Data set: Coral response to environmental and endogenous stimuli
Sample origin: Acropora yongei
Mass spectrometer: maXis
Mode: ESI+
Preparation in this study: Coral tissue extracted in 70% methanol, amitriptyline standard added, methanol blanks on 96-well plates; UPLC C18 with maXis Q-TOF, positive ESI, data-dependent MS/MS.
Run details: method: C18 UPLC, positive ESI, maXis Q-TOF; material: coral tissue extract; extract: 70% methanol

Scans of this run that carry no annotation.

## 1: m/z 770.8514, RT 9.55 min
> 25 % | 226.9535 158.9670 430.9129
5–25 % | 362.9247 535.2687 411.0461 294.9459 414.2763 452.0757 363.9317

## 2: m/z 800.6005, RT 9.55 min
> 25 % | 800.6010 184.0712 226.9479
5–25 % | 743.4454 181.1252 453.2570 294.9550 362.9194 446.8944 528.2290

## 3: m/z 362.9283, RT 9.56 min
> 25 % | 158.9651 147.0536 361.2418 240.0666 132.0913 179.1539 90.9762 227.1405 269.3058
5–25 % | 291.1970

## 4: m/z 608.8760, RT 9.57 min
> 25 % | 200.9523
5–25 % | 226.9523 362.8587 236.1451 384.8630 439.2493 567.3772 265.1352 197.9801 135.0077

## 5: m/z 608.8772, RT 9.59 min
> 25 % | 200.9522 226.9548
5–25 % | 202.9787 129.9907 135.0051 338.9762 191.0660 461.4194 320.8819 265.9587

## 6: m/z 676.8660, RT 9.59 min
> 25 % | 200.9551 336.9290
5–25 % | 226.9504 202.9617 320.1800 628.2540 198.0892 209.0658 617.8867 503.4614

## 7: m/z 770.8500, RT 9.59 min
> 25 % | 226.9501 362.9232 158.9636
5–25 % | 294.9393 430.9164 360.8520 632.3410 299.1220 242.9230 403.2234

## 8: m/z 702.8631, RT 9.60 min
> 25 % | 226.9513 430.9122 362.9263 498.8965
5–25 % | 700.9943 107.9881 294.9396 207.0908 227.9539 227.1283

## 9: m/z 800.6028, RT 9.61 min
> 25 % | 800.6053 184.0719 200.9484
5–25 % | 337.8601 441.2915 226.9544 485.8589 409.3293 531.8672 427.2289

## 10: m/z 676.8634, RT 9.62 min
> 25 % | 200.9506 336.9243
5–25 % | 458.3388 394.3182 290.8238 414.2684 252.8916 199.1750 317.9055 515.8885

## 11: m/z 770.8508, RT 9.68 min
> 25 % | 226.9506 158.9661 294.9414
5–25 % | 430.9094 159.9646 135.0057 362.9235 383.1329 567.3887 433.9034

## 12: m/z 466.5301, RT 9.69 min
> 25 % | 466.5344
5–25 % | 242.2897 179.0986 399.1592 464.2986 167.1389 222.0769 430.6966 289.2892 329.1748

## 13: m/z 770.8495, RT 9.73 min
> 25 % | 226.9522 430.9111 294.9356
5–25 % | 362.9260 666.8455 359.0967 472.8138 134.9984 568.8290 336.9425

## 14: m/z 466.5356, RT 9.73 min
> 25 % | 466.5336
5–25 % | 242.2859 464.4688 307.1471 183.0750 129.9855 158.9613 330.8767 191.1048 254.0607

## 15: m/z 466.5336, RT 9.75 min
> 25 % | 466.5348
5–25 % | 242.2860 333.0634 464.3019 263.1313 282.8561 308.2225 261.1229 429.3997 347.2230

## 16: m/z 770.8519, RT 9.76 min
> 25 % | 226.9518
5–25 % | 294.9416 158.9640 583.2734 327.1228 430.9161 295.9336 329.1525 460.9503 363.9176

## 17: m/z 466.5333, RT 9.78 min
> 25 % | 466.5342
5–25 % | 295.1471 242.2825 243.3035 333.1801 139.0779 184.8920 464.9760 129.9821 266.9666

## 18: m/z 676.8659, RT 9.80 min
> 25 % | 200.9530
5–25 % | 226.9523 336.9299 158.9640 266.9598 284.8175 359.1950 311.9266 90.9839 247.0581

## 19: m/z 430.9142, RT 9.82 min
> 25 % | 158.9643
5–25 % | 275.9237 156.9828 280.8980 179.0715 353.6643 131.0026 365.1371 90.9744 373.2321

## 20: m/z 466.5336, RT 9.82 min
> 25 % | 466.5334
5–25 % | 107.0761 464.2288 249.1018 182.9027 279.1663 278.1729 294.3198 242.2894 197.9719

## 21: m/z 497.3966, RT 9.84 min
> 25 % | 497.3952
5–25 % | 226.9516 158.9648
≤ 5 % | 159.9642 156.9455 90.9737 165.0815 315.1158 382.8049 139.0332

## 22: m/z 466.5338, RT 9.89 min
> 25 % | 466.5336
5–25 % | 174.9754 115.0748 197.9692 223.1484 201.0388 242.2834 247.0551 250.1176 352.1728

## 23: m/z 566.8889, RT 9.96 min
> 25 % | 226.9522 158.9646
5–25 % | 216.9581 282.2746 159.9695 310.3061 407.2713 235.0980 294.9371 433.2899

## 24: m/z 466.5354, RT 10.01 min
> 25 % | 466.5314
5–25 % | 270.3097 235.1373 425.1256 107.9677 437.2002 125.0692 193.0854 120.0832 120.9856

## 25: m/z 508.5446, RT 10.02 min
> 25 % | 508.5478
5–25 % | 475.3144 240.9157 123.0852 336.2016 150.1279 153.0556 158.9640 284.9150 287.3118

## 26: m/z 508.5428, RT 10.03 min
> 25 % | 508.5439
5–25 % | 321.2015 371.1646 240.9230 283.3229 505.2921 119.0892 204.9299 158.9618 221.2242

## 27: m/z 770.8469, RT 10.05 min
> 25 % | 226.9537 430.9150
5–25 % | 362.9326 294.9398 158.9633 500.8736 300.8893 243.9570 485.1824 358.8691

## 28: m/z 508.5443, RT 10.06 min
> 25 % | 508.5495 158.9615
5–25 % | 329.8661 208.9553 347.8670 236.1377 394.3010 397.1871 371.1711 200.9610

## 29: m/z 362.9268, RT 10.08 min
> 25 % | 158.9637 226.9530 90.9785 271.1915 159.9672 345.2800 230.0647 361.3871 258.2853 331.2655

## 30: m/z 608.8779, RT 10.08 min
> 25 % | 200.9531 270.9726
5–25 % | 243.9438 107.0889 159.9723 268.9316 216.9291 405.1781 251.1359 337.9236

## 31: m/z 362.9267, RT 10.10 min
> 25 % | 158.9655
5–25 % | 344.2374 149.1174 242.0603 268.3049 182.8870 179.1438 274.2245 361.2012 319.2205

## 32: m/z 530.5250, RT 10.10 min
> 25 % | 530.5229
5–25 % | 226.9508 528.4317 200.9500 528.3951 107.9658 354.8899 327.0046 326.8980 435.9160

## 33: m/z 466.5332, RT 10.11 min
> 25 % | 466.5337
5–25 % | 235.1316 385.1531 197.9863 312.1240 464.5171 464.3107 405.2496 158.9567 129.9844

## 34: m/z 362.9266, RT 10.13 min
> 25 % | 158.9628 90.9737 161.0611 150.1299 321.2143 149.0225 226.9606 241.0548 230.0596 345.2272

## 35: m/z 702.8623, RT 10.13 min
> 25 % | 226.9527 362.9214 294.9373
5–25 % | 228.9512 430.9100 268.9732 345.2309 573.8694 648.5850 587.3854

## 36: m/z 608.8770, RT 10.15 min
> 25 % | 200.9530
5–25 % | 201.9546 226.9550 252.8800 336.9271 247.1299 337.2603 216.9194 158.9622 606.4421

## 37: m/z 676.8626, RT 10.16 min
> 25 % | 200.9525 336.9255
5–25 % | 265.9623 268.8456 259.9662 226.9546 334.9108 270.9479 408.1704 294.9414

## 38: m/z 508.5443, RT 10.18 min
> 25 % | 508.5443
5–25 % | 439.2084 288.9266 140.0700 158.1571 209.0779 226.9550 279.8786
≤ 5 % | 200.9514 256.2608

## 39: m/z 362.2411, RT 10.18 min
> 25 % | 362.2430 158.9632
5–25 % | 171.1010 230.0613 149.0249 306.1438 226.9506 232.0562 242.0477 231.0659

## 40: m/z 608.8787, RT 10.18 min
> 25 % | 200.9535 336.9245
5–25 % | 184.8919 226.9535 368.9311 460.2159 442.0659 201.9541 270.8631 132.9897

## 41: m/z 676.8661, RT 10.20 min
> 25 % | 200.9517 336.9256
5–25 % | 135.0029 226.9503 446.8901 145.0166 282.8892 268.9630 333.9571 175.9505

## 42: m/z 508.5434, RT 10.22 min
> 25 % | 508.5409
5–25 % | 351.2082
≤ 5 % | 109.1034 466.7602 379.8147 506.3257 111.0830 222.2237 337.2006 183.0716

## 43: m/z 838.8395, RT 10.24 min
> 25 % | 430.9156 362.9265 226.9514 498.9002 294.9414 430.9592
5–25 % | 432.9155 562.7455 394.8592 494.9279

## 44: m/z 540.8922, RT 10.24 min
> 25 % | 200.9528
5–25 % | 200.8719 83.1000 135.0042 252.9102 132.9917 271.0393 406.3707 197.9660 226.9497

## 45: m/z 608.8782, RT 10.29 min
> 25 % | 200.9527
5–25 % | 226.9548 336.9261 270.3143 335.2332 236.1405 388.8411 197.9701 201.9550 173.0859

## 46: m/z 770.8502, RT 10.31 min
> 25 % | 226.9527 362.9268 294.9409 430.9099 158.9651
5–25 % | 184.0698 432.9144 394.8950 393.2989 285.1061

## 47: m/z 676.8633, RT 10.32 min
> 25 % | 200.9510 336.9229
5–25 % | 226.9505 672.8716 363.1810 404.9174 135.0020 310.9288 333.1756 540.4286

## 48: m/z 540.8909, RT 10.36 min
> 25 % | 200.9541
5–25 % | 226.9546 252.8693 135.0037 158.9663 198.9951 539.3467 107.0822 385.1755 336.9277

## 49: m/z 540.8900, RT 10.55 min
> 25 % | 200.9534 226.9510
5–25 % | 134.9998 189.1483 130.9890 129.9841 230.9356 437.3582 107.9573 219.0969

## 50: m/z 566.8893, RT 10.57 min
> 25 % | 226.9517 158.9649
5–25 % | 159.9692 227.9813 231.1443 372.1679 150.1298 371.1896 383.2176 242.9338

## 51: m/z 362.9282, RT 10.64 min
> 25 % | 158.9636 240.0577 361.2432 76.9450 90.9766 214.0543 331.2726 165.1305 179.1440
5–25 % | 230.0474

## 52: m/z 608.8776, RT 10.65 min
> 25 % | 200.9522 336.9255
5–25 % | 268.9428 150.1303 421.2988 325.1542 128.9565 149.0374 121.1020 303.8888

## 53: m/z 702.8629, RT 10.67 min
> 25 % | 226.9525 158.9677
5–25 % | 362.9267 294.9369 671.3870 228.9566 394.3138 505.8815 558.5587 295.9445

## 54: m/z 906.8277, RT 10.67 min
> 25 % | 430.9131 226.9522 498.8972 158.9646 362.9325
5–25 % | 431.9186 462.8846 499.4741 871.7993 500.9073

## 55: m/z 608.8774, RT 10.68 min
> 25 % | 200.9523 336.9271
5–25 % | 158.9670 226.9549 538.8171 378.9335 172.1154 201.9573 235.1592 245.9401

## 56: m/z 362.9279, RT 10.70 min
> 25 % | 158.9697
5–25 % | 226.9456 137.1019 162.1316 179.1492 240.0614 309.2198 233.0521 150.1254 111.0397

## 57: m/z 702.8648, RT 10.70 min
> 25 % | 226.9513 227.9549 158.9640 294.9418 362.9252
5–25 % | 430.9102 147.9969 577.8180 200.9574 566.8865

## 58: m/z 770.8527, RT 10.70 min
> 25 % | 226.9522 362.9286 430.9158 294.9411 158.9641
5–25 % | 509.9721 338.1575 505.1925 349.1981 562.0967

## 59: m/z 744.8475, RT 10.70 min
> 25 % | 336.9305 200.9536 268.9419 226.9537
5–25 % | 404.9150 362.9283 221.0934 313.1765 322.1717 472.9084

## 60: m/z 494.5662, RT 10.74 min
> 25 % | 494.5605
5–25 % | 271.3200 319.7977 206.8952 184.8988 158.9654 404.2774 475.2940 361.1265 134.9999

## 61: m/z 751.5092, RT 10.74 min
> 25 % | 349.1969 403.2851 226.9494 350.2044 245.1161 404.2713
5–25 % | 219.0602 371.2180 222.1224 408.8881

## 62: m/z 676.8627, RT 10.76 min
> 25 % | 336.9254 404.9110 226.9491 200.9521
5–25 % | 674.5829 270.9793 473.9025 251.2440 247.9615 540.8828

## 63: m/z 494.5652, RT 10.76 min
> 25 % | 494.5622 158.9636
5–25 % | 295.1552 226.9475 491.3979 359.1401 424.2291 492.2466 123.0425 319.7908

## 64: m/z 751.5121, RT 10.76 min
> 25 % | 349.1963 245.1149 226.9506 403.2780
5–25 % | 660.0654 158.9639 200.9462 404.2831 221.1145 309.1298

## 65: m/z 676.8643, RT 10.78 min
> 25 % | 200.9527 226.9528 336.9248
5–25 % | 158.9631 113.1317 502.4843 315.0840 268.9438 310.9258 202.9537

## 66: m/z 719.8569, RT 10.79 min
> 25 % | 226.9508 216.9138 294.9384
5–25 % | 378.9217 243.9432 310.9274 489.3662 270.9858 467.8251 717.4149

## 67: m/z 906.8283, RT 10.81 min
> 25 % | 430.9154 226.9523 362.9272 498.9016 294.9380
5–25 % | 295.9587 295.0385 149.0060 381.1572 676.8716

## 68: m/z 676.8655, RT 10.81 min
> 25 % | 336.9319 472.9007 226.9482 200.9554 404.9140 268.9406
5–25 % | 158.9671 540.8943 243.9440 405.9319

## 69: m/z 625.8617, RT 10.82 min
> 25 % | 226.9537 216.9260 200.9498 218.9207
5–25 % | 230.9276 158.9671 279.8596 469.2225 219.1008 231.0697

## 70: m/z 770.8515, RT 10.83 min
> 25 % | 226.9520 362.9283 294.9355
5–25 % | 158.9666 265.9588 430.9164 328.9333 423.1801 362.9665 352.9025

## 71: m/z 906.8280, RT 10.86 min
> 25 % | 430.9178 226.9527 498.9002 158.9610 294.9406 566.8832 362.9286 431.9195
5–25 % | 363.9274 896.8370

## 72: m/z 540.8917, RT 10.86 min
> 25 % | 200.9510
5–25 % | 226.9613 203.0681 265.9659 158.9616 134.9983 201.9626 235.1252 268.3046 493.1863

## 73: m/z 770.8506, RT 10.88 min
> 25 % | 226.9516 362.9311
5–25 % | 294.9422 430.9156 158.9702 491.1945 393.2322 704.5778 255.9421 296.9519

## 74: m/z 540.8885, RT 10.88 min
> 25 % | 200.9526
5–25 % | 226.9482 539.3594 279.2394 193.1157 132.9873 337.8492 129.9875 252.8821 291.1905

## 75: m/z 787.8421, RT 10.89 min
> 25 % | 226.9552 294.9344 447.9060
5–25 % | 514.8871 379.9157 243.9390 174.9621 336.9227 362.9281 675.2644

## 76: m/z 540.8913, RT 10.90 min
> 25 % | 200.9499
5–25 % | 131.0044 202.9528 183.0662 132.9821 226.9543 267.1017 353.1690 266.1658 344.1873

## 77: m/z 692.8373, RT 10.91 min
> 25 % | 226.9518 420.8811 352.8972 362.9159 472.9044 158.9659 200.9563 422.8896 216.9245
5–25 % | 515.8819

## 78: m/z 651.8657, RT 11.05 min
> 25 % | 226.9514 158.9638 243.9390 270.9688 107.9667
5–25 % | 175.9530 255.9369 362.9197 310.9340 129.9892

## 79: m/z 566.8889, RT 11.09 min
> 25 % | 226.9537 158.9656
5–25 % | 90.9768 227.9535 362.9268 107.9682 294.9393 341.1440 491.3341 365.1696

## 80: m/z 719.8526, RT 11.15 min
> 25 % | 226.9514 158.9621 294.9357
5–25 % | 362.9253 452.7775 620.9124 279.1656 110.0348 493.2288 135.0004

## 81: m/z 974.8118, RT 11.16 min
> 25 % | 430.9150 362.9254 158.9625 226.9536 498.9098 566.8856
5–25 % | 294.9386 634.8735 265.9753 339.0353

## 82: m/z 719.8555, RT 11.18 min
> 25 % | 226.9526 378.9177 379.9174 218.9161 174.9558 608.8017 718.1768
5–25 % | 242.9215 362.9251 223.1075

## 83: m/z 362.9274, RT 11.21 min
> 25 % | 158.9623 240.0565 230.0581 233.0584 232.0660
5–25 % | 226.9543 344.2269 90.9728 361.2488 316.1846

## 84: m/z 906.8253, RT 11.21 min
> 25 % | 430.9203 226.9527 362.9271 498.9039
5–25 % | 566.8949 294.9422 381.2813 725.7568 431.9173 472.9067

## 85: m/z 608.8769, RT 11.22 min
> 25 % | 200.9525 135.0036
5–25 % | 226.9523 336.9276 200.9858 197.0860 270.9851 337.2289 265.9565 268.9610

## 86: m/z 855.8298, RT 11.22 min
> 25 % | 226.9517 447.9040 514.9012 362.9203 515.8875 150.1340
5–25 % | 257.0459 363.9417 179.1041 189.1436

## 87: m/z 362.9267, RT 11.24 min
> 25 % | 158.9634 230.0627
5–25 % | 226.9483 344.2413 361.2393 227.9549 232.0597 183.0998 212.0441 295.1201

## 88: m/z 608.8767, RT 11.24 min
> 25 % | 200.9519 226.9531
5–25 % | 324.3579 265.9781 259.9285 587.7340 175.9564 268.9933 164.0351 135.0057

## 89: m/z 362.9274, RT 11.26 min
> 25 % | 158.9646 90.9749 230.0591 342.2821 231.0624 240.0573 182.8918
5–25 % | 271.9018 159.9665 232.0635

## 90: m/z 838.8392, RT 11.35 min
> 25 % | 226.9518 430.9131 498.9055 362.9251
5–25 % | 158.9658 294.9382 495.3147 422.8723 243.9527 835.5742

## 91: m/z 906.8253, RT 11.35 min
> 25 % | 226.9498 362.9279 430.9164 498.9032 294.9406 431.9050
5–25 % | 566.8732 338.9626 845.7725 437.1715

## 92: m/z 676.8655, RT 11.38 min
> 25 % | 336.9267 200.9537 404.9178 226.9521 472.9037
5–25 % | 337.9284 352.9015 613.5475 243.9525 129.9820

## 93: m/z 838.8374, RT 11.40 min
> 25 % | 362.9229 430.9181 226.9509 294.9369
5–25 % | 498.8989 566.8860 655.1688 651.8568 363.9284 710.8560

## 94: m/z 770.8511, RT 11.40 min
> 25 % | 226.9517 362.9250 430.9123 294.9348
5–25 % | 498.8964 158.9644 173.0219 295.9417 365.9205 503.3000

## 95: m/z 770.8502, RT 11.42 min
> 25 % | 226.9499 362.9225 430.9106 294.9418
5–25 % | 243.9551 566.8874 230.9384 216.9226 136.1128 660.4109

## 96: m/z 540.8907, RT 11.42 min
> 25 % | 200.9522
5–25 % | 226.9513 135.0059 129.9863 104.9918 197.0766 173.0795 333.2337 429.2548 193.0492

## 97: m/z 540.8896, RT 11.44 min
> 25 % | 200.9534
5–25 % | 201.9622 437.2660 336.9202 288.9767 129.9859 425.2152 135.0005 158.9656 197.9772

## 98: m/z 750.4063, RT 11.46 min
> 25 % | 709.3736 710.3769 711.3730 226.9520
5–25 % | 560.8520 712.3733 336.2362 140.9090 462.8854 532.9116

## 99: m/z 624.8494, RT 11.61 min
> 25 % | 216.9242 200.9537 226.9503
5–25 % | 282.9828 158.9644 203.0950 218.9163 162.9351 210.1175 430.9178

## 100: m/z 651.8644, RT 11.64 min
> 25 % | 226.9535 158.9620 281.1250
5–25 % | 309.9859 362.9273 295.1159 135.0049 243.9415 200.9541 649.4769

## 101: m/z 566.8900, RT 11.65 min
> 25 % | 226.9528 158.9649
5–25 % | 294.9403 200.9532 315.0878 564.2258 321.1432 90.9764 332.2870 129.9889

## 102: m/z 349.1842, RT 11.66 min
> 25 % | 349.1852
5–25 % | 218.0410 213.1116 150.1325 130.9915 261.1810 98.0607 232.0500 164.1471 242.0447

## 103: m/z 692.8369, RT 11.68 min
> 25 % | 226.9531 216.9250 420.8821 200.9509 243.9436 336.9332
5–25 % | 158.9626 506.8577 311.3160 397.9435

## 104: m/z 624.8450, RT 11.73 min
> 25 % | 226.9508 200.9505 216.9235
5–25 % | 217.9404 158.9676 117.1439 352.9230 336.9154 340.3603 270.9967

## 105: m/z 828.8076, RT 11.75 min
> 25 % | 226.9525 420.8814 498.9059 352.8985 336.9348 362.9248 216.9220 265.9523 489.8989
5–25 % | 430.9252

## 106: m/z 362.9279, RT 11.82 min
> 25 % | 226.9545 158.9637 230.0617 240.0431 238.0492 242.0577 361.2057 115.0730 121.1021 159.9698

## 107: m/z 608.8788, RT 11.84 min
> 25 % | 200.9536 226.9498
5–25 % | 270.9833 158.9630 265.9643 336.9278 333.9549 407.1634 132.9854 235.1319

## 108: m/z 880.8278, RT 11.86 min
> 25 % | 217.1030 226.9525
5–25 % | 336.9291 430.9117 744.8615 218.1079 608.8813 217.1295 200.9497 472.9757

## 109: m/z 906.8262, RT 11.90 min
> 25 % | 226.9524 362.9278 430.9135 498.9012 294.9362 566.8839 431.9164
5–25 % | 241.1165 557.8849 499.9000

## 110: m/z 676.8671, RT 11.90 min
> 25 % | 200.9515 226.9501
5–25 % | 404.9152 270.9788 430.9145 336.9267 470.2040 269.9434 607.3922 129.9865

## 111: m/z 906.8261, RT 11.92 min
> 25 % | 362.9282 430.9132 498.9041 226.9524 566.8838 294.9401 249.1618
5–25 % | 431.9179 634.8720 439.1501

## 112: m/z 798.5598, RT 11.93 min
> 25 % | 136.1120 158.9635 226.9517
5–25 % | 362.9243 294.9378 685.4107 326.8963 404.9189 488.8616 137.1179

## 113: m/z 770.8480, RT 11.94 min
> 25 % | 226.9516 362.9245 294.9385 430.9143
5–25 % | 158.9616 363.9258 107.9678 218.9175 425.1958 49.0235

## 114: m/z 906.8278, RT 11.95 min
> 25 % | 226.9497 430.9136 498.9019 362.9284 158.9653 294.9399 566.8876
5–25 % | 634.8697 405.9226 363.9369

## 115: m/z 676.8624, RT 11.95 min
> 25 % | 336.9285 200.9534 404.9170 226.9518 540.8927
5–25 % | 270.9753 294.9419 374.8800 406.9472 201.9542

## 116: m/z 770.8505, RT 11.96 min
> 25 % | 226.9522 430.9179 362.9252
5–25 % | 294.9391 431.9181 363.9316 228.9534 265.9694 336.9213 626.9251

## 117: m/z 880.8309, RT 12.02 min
> 25 % | 540.8839 608.8711 217.1011 226.9453 676.8666 404.9097 472.8992 200.9510
5–25 % | 221.0837 362.9368

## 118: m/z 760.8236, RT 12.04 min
> 25 % | 226.9514 158.9637
5–25 % | 345.1996 216.9256 273.1476 284.0647 352.8918 357.9012 336.9187 175.9607
